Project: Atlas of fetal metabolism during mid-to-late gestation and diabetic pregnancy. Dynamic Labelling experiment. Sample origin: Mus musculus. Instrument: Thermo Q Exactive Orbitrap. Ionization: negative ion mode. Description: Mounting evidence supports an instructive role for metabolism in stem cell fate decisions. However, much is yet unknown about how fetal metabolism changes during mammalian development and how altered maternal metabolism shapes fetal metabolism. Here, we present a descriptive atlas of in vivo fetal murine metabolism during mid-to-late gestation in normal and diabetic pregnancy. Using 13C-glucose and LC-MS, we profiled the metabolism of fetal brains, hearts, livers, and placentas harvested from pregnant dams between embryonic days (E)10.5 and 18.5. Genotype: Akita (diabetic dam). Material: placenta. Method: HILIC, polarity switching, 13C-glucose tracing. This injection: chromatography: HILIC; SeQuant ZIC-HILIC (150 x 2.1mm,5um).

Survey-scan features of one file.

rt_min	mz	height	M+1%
9.82	390.980	3.4e4	-
9.82	326.042	3.3e4	-
9.82	116.981	3.0e4	-
9.82	767.243	2.7e4	-
9.82	236.987	2.3e4	-
9.82	124.990	1.9e4	-
9.82	172.991	1.4e4	-
9.82	834.993	1.4e4	-
9.88	275.087	1.5e5	-
9.88	96.962	8.5e4	-
9.88	96.961	6.1e4	-
9.88	797.038	5.6e4	-
9.88	162.956	5.5e4	-
9.88	96.955	5.4e4	-
9.88	398.014	4.2e4	-
9.88	254.990	3.3e4	-
9.88	246.991	2.8e4	-
9.88	155.045	2.7e4	-
9.88	315.040	2.5e4	-
9.88	217.071	1.9e4	-
9.88	135.080	1.5e4	-
9.88	461.158	1.4e4	-
9.88	183.101	1.4e4	-
9.88	131.070	1.4e4	-
9.88	128.070	1.2e4	-
9.93	158.933	2.0e5	-
9.93	827.265	1.4e5	40
9.93	260.872	1.3e5	-
9.93	224.905	1.3e5	-
9.93	319.565	1.2e5	-
9.93	98.963	1.1e5	-
9.93	270.924	1.1e5	-
9.93	97.958	9.9e4	-
9.93	348.901	9.1e4	-
9.93	238.890	8.7e4	-
9.93	71.127	8.3e4	-
9.93	134.914	5.4e4	-
9.93	218.943	5.3e4	-
9.93	264.898	5.0e4	-
9.93	308.047	4.8e4	-
9.93	395.086	4.6e4	-
9.93	218.904	4.6e4	-
9.93	232.882	4.4e4	-
9.93	336.857	4.2e4	-
9.93	238.900	3.7e4	-
9.93	120.936	2.8e4	-
9.93	240.879	2.7e4	-
9.93	286.003	2.1e4	-
9.93	152.985	1.8e4	-
9.93	110.043	1.4e4	-
9.93	307.985	1.4e4	-
9.93	224.082	1.3e4	-
9.93	127.013	1.2e4	-
9.99	247.056	9.6e4	-
9.99	243.061	9.2e4	-
9.99	229.045	8.1e4	-
9.99	273.037	5.9e4	-
9.99	175.997	5.1e4	-
9.99	236.911	4.0e4	-
9.99	205.034	3.8e4	-
9.99	258.893	3.0e4	-
9.99	330.870	2.7e4	-
10.05	166.060	2.2e4	-
10.11	224.915	6.3e4	-
10.11	233.923	5.3e4	-
10.11	929.297	3.1e4	-
10.11	173.128	2.8e4	-
10.11	166.974	2.1e4	-
10.11	156.950	1.9e4	-
10.11	236.920	1.5e4	-
10.11	359.870	1.1e4	-
10.11	209.089	9.9e3	-
10.11	172.964	9.4e3	-
10.16	156.943	7.2e4	-
10.16	463.965	3.1e4	-
10.16	304.900	2.4e4	-
10.16	158.943	2.4e4	-
10.16	258.902	1.9e4	-
10.16	220.917	1.4e4	-
10.16	238.928	1.3e4	-
10.16	240.889	1.2e4	-
10.16	267.957	1.0e4	-
10.16	117.054	9.4e3	-
10.22	773.195	5.0e4	-
10.22	336.015	3.3e4	-
10.22	264.907	2.9e4	-
10.22	198.935	2.3e4	-
10.22	370.870	1.3e4	-
10.28	173.956	1.5e5	-
10.28	292.891	6.9e4	20
10.28	625.184	6.8e4	-
10.28	275.017	6.1e4	-
10.28	132.922	4.3e4	-
10.28	234.920	3.6e4	-
10.28	307.150	2.2e4	-
10.28	168.081	1.0e4	-
10.34	610.088	2.0e5	-
10.34	626.049	1.9e5	25
10.34	607.078	1.8e5	29
10.34	648.031	1.0e5	-
